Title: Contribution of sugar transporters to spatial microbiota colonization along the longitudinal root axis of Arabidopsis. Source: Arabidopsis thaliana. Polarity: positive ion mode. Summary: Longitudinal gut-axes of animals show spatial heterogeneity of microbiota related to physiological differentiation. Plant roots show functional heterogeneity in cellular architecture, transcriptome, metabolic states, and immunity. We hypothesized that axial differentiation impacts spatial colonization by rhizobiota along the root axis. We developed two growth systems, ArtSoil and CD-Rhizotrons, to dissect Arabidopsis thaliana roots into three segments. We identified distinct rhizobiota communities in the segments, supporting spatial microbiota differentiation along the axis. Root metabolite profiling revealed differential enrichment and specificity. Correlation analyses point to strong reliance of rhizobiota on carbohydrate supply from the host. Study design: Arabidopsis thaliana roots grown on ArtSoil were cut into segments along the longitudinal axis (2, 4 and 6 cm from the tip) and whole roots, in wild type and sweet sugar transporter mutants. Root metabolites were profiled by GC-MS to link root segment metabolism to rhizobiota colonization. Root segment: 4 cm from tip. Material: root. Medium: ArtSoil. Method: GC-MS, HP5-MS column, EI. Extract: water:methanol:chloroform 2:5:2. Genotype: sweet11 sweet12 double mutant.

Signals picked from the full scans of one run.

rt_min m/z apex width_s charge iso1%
17.56 203.0 1.3e3 2 - -
17.58 85.0 1.2e3 5 - -
17.58 98.0 1.6e3 2 - -
17.60 96.0 1.2e3 2 - -
17.61 205.0 1.7e3 4 - -
17.61 319.1 1.7e3 3 - -
17.62 290.1 3.8e3 3 1 26
17.62 342.1 1.8e3 2 - -
17.62 165.1 1.6e3 2 - -
17.62 128.0 1.3e3 3 - -
17.69 295.0 1.9e3 2 - -
17.69 369.1 1.4e3 2 - -
17.69 221.0 4.4e3 2 1 24
17.69 355.0 1.1e3 4 - -
17.77 216.0 1.3e3 1 - -
17.80 204.1 2.9e3 3 - -
17.82 203.0 1.5e3 4 - -
17.82 459.1 1.1e3 2 - -
17.82 315.1 7.5e3 2 1 31
17.82 219.0 1.5e3 2 1 19
17.83 217.1 6.9e3 3 - -
17.83 218.1 2.1e3 3 - -
17.83 357.1 2.5e3 2 - -
17.83 299.0 6.2e3 3 1 30
17.84 129.0 2.6e3 3 - -
17.84 160.0 1.4e3 2 - -
17.84 387.1 5.1e3 2 1 35
17.84 247.0 2.1e3 2 1 23
17.84 157.0 1.5e3 3 - -
17.91 205.1 1.4e3 3 - -
17.91 189.0 1.3e3 3 - -
17.91 163.0 1.0e3 2 - -
17.91 217.1 7.4e3 2 - -
17.91 129.0 5.4e3 2 - -
17.91 160.1 4.3e3 2 - -
17.91 161.0 2.3e3 2 - -
17.91 331.1 2.2e3 2 - -
17.91 130.0 2.2e3 4 - -
17.91 101.0 2.1e3 2 - -
17.91 471.2 1.9e3 2 1 45
17.91 341.0 1.6e3 8 1 38
17.91 186.0 1.3e3 2 - -
17.91 231.0 1.2e3 2 - -
17.91 142.9 1.0e3 3 - -
17.92 247.1 6.6e3 2 1 24
17.92 357.1 5.1e3 2 1 36
17.92 204.0 2.8e3 2 - -
17.92 218.0 2.4e3 2 - -
17.92 116.0 1.9e3 2 - -
17.92 203.0 1.7e3 2 - -
17.92 230.0 1.4e3 2 - -
17.92 135.0 1.3e3 4 - -
17.92 305.1 1.2e3 1 1 31
17.92 315.1 5.8e3 2 1 28
17.92 157.0 2.7e3 2 - -
17.92 314.0 2.3e3 2 - -
17.92 210.9 1.5e3 2 - -
17.92 89.0 1.5e3 2 - -
17.97 92.9 1.0e3 17 - -
18.01 83.0 1.1e3 5 - -
18.02 285.2 1.9e3 2 1 26
18.02 105.9 1.6e3 48 - -
18.02 116.0 1.5e3 4 - -
18.02 245.0 1.7e3 2 - -
18.02 205.0 1.6e3 4 - -
18.02 284.1 1.3e3 1 - -
18.02 327.0 1.0e3 2 - -
18.02 417.1 1.8e3 2 1 42
18.05 315.0 1.7e3 3 - -
18.05 387.1 3.2e3 2 1 39
18.05 357.0 1.6e3 3 - -
18.05 247.0 1.3e3 3 - -
18.05 300.0 1.3e3 3 - -
18.05 299.0 3.6e3 3 - -
18.11 71.0 1.6e3 4 - -
18.11 70.0 1.2e3 5 - -
18.13 343.1 1.1e3 2 - -
18.17 204.1 3.2e3 2 - -
18.17 305.1 1.1e3 2 - -
18.18 375.1 1.1e3 1 1 34
18.21 239.1 3.9e3 2 1 20
18.22 128.0 1.3e3 8 - -
18.23 116.0 1.1e3 8 - -
18.23 370.0 1.5e3 2 - -
18.23 460.9 1.5e3 2 - -
18.23 279.0 1.5e3 3 - -
18.23 327.9 1.3e3 2 - -
18.23 189.0 1.1e3 4 - -
18.24 295.1 7.0e3 2 - -
18.24 296.0 2.7e3 2 - -
18.24 265.0 2.2e3 2 - -
18.24 433.1 1.9e3 2 1 37
18.24 145.0 1.6e3 3 - -
18.24 339.0 1.5e3 2 1 36
18.24 326.0 1.1e3 2 - -
18.24 341.0 7.8e3 2 1 37
18.24 357.1 5.8e3 2 1 28
18.24 266.9 4.2e3 2 1 26
18.24 505.1 4.2e3 2 1 35
18.24 415.1 4.1e3 2 1 39
18.24 369.1 3.2e3 2 - -
18.24 401.0 3.1e3 2 1 42
18.24 326.9 2.8e3 2 - -
18.24 87.0 1.6e3 8 - -
18.24 297.0 1.5e3 2 1 25
18.24 474.9 1.5e3 2 1 35
18.24 398.9 1.3e3 2 - -
18.24 489.1 1.1e3 2 1 39
18.24 402.9 1.0e3 3 1 33
18.24 205.0 3.7e3 3 - -
18.24 324.9 2.4e3 2 - -
18.24 206.0 1.2e3 3 - -
18.24 458.9 1.0e3 2 1 46
18.25 191.0 6.8e3 2 1 20
18.25 307.1 2.0e3 2 1 30
18.25 421.1 1.4e3 2 1 37
18.25 113.9 1.1e3 1 - -
18.25 217.1 6.9e3 3 1 26
18.25 331.1 3.6e3 2 1 32
18.25 319.1 1.8e3 3 - -
18.25 262.0 1.5e3 2 - -
18.25 305.1 1.4e3 2 - -
18.25 259.0 1.3e3 3 - -
18.25 84.0 1.0e3 3 - -
18.26 97.0 1.6e3 24 - -
18.26 130.2 1.0e3 1 - -
18.36 117.0 4.1e3 3 - -
18.37 132.0 2.5e3 3 - -
18.37 369.2 2.5e3 2 1 36
18.37 145.0 1.5e3 2 - -
18.38 218.0 1.7e3 3 - -
18.40 283.0 1.1e3 15 - -
18.49 182.0 1.2e3 2 - -
18.52 197.0 1.1e3 2 1 22
18.52 331.0 1.2e3 3 - -
18.55 387.2 2.6e3 2 - -
18.55 389.1 1.5e3 3 1 34
18.56 315.1 6.3e3 2 1 33
18.56 299.0 5.8e3 2 1 26
18.56 388.1 1.1e3 1 - -
18.56 192.0 1.1e3 6 - -
18.56 332.0 1.0e3 2 1 29
18.56 305.0 1.1e3 2 - -
18.63 221.1 5.3e3 2 - -
18.63 222.0 1.4e3 2 - -
18.63 295.1 2.3e3 2 - -
18.64 369.1 1.4e3 2 - -
18.65 106.0 1.1e3 3 - -
18.70 245.0 1.0e3 2 - -
18.71 129.0 2.6e3 3 - -
18.71 201.0 1.3e3 2 - -
18.77 245.0 1.4e3 2 - -
18.77 361.1 1.4e3 3 - -
18.77 205.0 2.3e3 2 - -
18.78 430.1 3.4e3 2 1 40
18.78 360.1 2.8e3 2 - -
18.78 520.3 1.8e3 2 - -
18.78 189.0 1.0e3 3 - -
18.78 401.1 1.0e3 1 - -
18.78 521.2 1.0e3 1 1 36
18.81 319.1 1.2e3 2 - -
18.81 315.0 1.2e3 13 - -
18.89 165.1 3.2e3 2 1 16
18.96 361.1 1.6e3 2 - -
19.01 130.0 1.7e3 4 - -
19.01 206.0 1.2e3 2 - -
19.03 219.0 1.2e3 2 - -
19.03 156.0 1.2e3 2 - -
19.03 245.0 1.2e3 3 - -
19.04 273.1 2.4e3 1 - -
19.04 143.0 1.2e3 2 - -
19.04 363.1 1.9e3 2 - -
19.04 319.1 1.3e3 2 1 30
19.04 231.1 1.0e3 2 - -
19.04 157.0 1.3e3 3 - -
19.04 383.3 1.2e3 2 1 37
19.06 117.0 5.5e3 3 1 16
19.06 116.0 2.3e3 2 - -
19.06 161.0 1.7e3 2 - -
19.09 166.9 1.0e3 2 - -
19.10 84.1 1.5e3 2 - -
19.10 156.0 1.3e3 3 - -
19.10 173.0 1.2e3 2 - -
19.10 217.1 7.7e3 2 - -
19.10 172.1 5.4e3 2 - -
19.10 169.0 3.3e3 2 - -
19.10 271.0 2.6e3 2 1 29
19.10 218.0 2.4e3 2 - -
19.10 200.1 2.0e3 2 - -
19.10 319.1 1.6e3 2 - -
19.10 100.0 1.3e3 2 - -
19.10 82.0 1.1e3 3 - -
19.11 129.0 3.0e3 3 - -
19.11 243.0 2.6e3 2 - -
19.11 289.1 1.5e3 2 - -
19.11 331.0 1.5e3 3 - -
19.11 189.0 1.2e3 4 - -
19.11 229.0 1.2e3 2 - -
19.11 155.0 1.0e3 2 - -
19.12 219.0 1.2e3 4 - -
